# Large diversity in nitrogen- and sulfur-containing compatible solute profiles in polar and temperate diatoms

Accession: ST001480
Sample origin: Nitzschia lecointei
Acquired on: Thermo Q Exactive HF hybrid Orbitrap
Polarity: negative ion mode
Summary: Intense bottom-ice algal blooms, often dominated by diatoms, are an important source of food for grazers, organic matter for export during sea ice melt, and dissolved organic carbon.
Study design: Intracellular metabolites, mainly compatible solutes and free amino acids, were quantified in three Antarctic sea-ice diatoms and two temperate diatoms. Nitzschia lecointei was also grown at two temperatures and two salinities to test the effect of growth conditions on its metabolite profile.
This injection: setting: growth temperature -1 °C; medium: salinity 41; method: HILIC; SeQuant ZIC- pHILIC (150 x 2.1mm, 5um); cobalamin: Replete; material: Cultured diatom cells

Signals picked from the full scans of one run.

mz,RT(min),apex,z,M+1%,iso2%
150.016,6.55,1.2e5,-,-,-
60.957,6.56,2.4e5,-,-,-
254.882,6.56,1.8e5,-,-,-
163.896,6.56,1.6e5,-,-,-
72.992,6.56,1.3e5,-,-,-
165.894,6.56,1.3e5,-,-,-
252.884,6.58,2.0e5,-,-,-
74.993,6.58,1.3e5,-,-,-
101.023,6.61,1.1e5,-,-,-
61.017,6.64,6.4e5,-,-,-
92.024,6.65,7.0e5,-,-,-
145.051,6.65,6.6e5,-,-,-
82.029,6.65,6.2e5,-,-,-
68.013,6.65,4.8e5,-,-,-
81.045,6.65,4.8e5,-,-,-
136.051,6.65,4.5e5,-,-,-
134.035,6.65,4.3e5,-,-,-
133.051,6.65,4.2e5,-,-,-
150.066,6.65,4.0e5,-,-,-
111.055,6.65,3.8e5,-,-,-
163.062,6.65,3.5e5,-,-,-
171.067,6.65,3.4e5,-,-,-
147.067,6.65,3.2e5,-,-,-
135.030,6.65,2.8e5,-,-,-
99.019,6.65,2.6e5,-,-,-
138.066,6.65,2.6e5,-,-,-
107.024,6.65,2.5e5,-,-,-
214.082,6.65,2.3e5,-,-,-
114.019,6.65,2.3e5,-,-,-
218.896,6.65,1.7e5,-,-,-
177.078,6.65,1.4e5,-,-,-
72.008,6.65,1.1e5,-,-,-
356.876,6.65,9.5e4,-,-,-
358.874,6.68,9.3e4,-,-,-
61.017,6.70,4.6e5,-,-,-
60.869,6.72,5.9e5,-,-,-
61.115,6.75,5.5e5,-,-,-
330.885,6.75,1.6e5,-,-,-
167.851,6.78,1.0e5,-,-,-
60.967,6.79,5.6e5,-,-,-
475.860,6.79,1.5e5,-,-,-
74.993,6.79,9.5e4,-,-,-
167.057,6.79,8.5e4,-,-,-
196.028,6.81,4.7e5,-,-,-
457.868,6.81,2.6e5,-,-,-
471.864,6.81,1.5e5,-,-,-
154.087,6.82,2.0e5,-,-,-
332.883,6.82,1.9e5,-,-,-
227.202,6.82,1.2e5,-,-,-
110.035,6.84,2.1e5,-,-,-
108.056,6.84,1.0e5,-,-,-
60.869,6.86,5.0e5,-,-,-
60.947,6.86,3.1e5,-,-,-
299.686,6.86,2.8e5,-,-,-
305.680,6.87,5.4e5,-,-,-
213.074,6.87,2.2e5,-,-,-
84.008,6.87,1.4e5,-,-,-
61.027,6.89,2.8e5,-,-,-
222.765,6.89,2.4e5,-,-,-
114.935,6.90,4.8e5,-,-,-
87.008,6.90,9.1e4,-,-,-
105.045,6.93,6.4e5,-,-,-
120.056,6.93,6.0e5,-,-,-
131.035,6.93,5.6e5,-,-,-
121.051,6.93,4.3e5,-,-,-
148.051,6.93,4.2e5,-,-,-
118.040,6.93,4.0e5,-,-,-
193.072,6.93,1.1e5,-,-,-
158.844,6.95,4.4e5,-,-,-
101.060,6.95,1.5e5,-,-,-
348.878,6.95,1.0e5,-,-,-
135.944,6.97,4.5e5,-,-,-
233.932,6.97,1.4e5,-,-,-
307.678,6.97,1.3e5,-,-,-
61.115,6.98,4.9e5,-,-,-
60.869,6.98,4.5e5,-,-,-
219.898,7.00,1.6e5,-,-,-
92.024,7.01,5.8e5,-,-,-
145.051,7.01,5.3e5,-,-,-
81.045,7.01,3.7e5,-,-,-
111.055,7.01,3.4e5,-,-,-
60.957,7.01,2.8e5,-,-,-
138.066,7.01,2.5e5,-,-,-
60.973,7.01,1.8e5,-,-,-
84.008,7.01,1.6e5,-,-,-
205.901,7.03,4.6e5,-,-,-
167.851,7.03,1.7e5,-,-,-
176.849,7.03,1.3e5,-,-,-
224.763,7.04,2.3e5,-,-,-
133.051,7.04,2.3e5,-,-,-
96.056,7.04,1.1e5,-,-,-
390.822,7.06,1.5e5,-,-,-
100.985,7.06,1.0e5,-,-,-
262.739,7.07,5.5e5,-,-,-
266.735,7.07,2.5e5,-,-,-
392.820,7.07,1.5e5,-,-,-
214.080,7.09,2.3e5,-,-,-
61.115,7.11,5.4e5,-,-,-
60.869,7.11,4.9e5,-,-,-
114.935,7.11,3.8e5,-,-,-
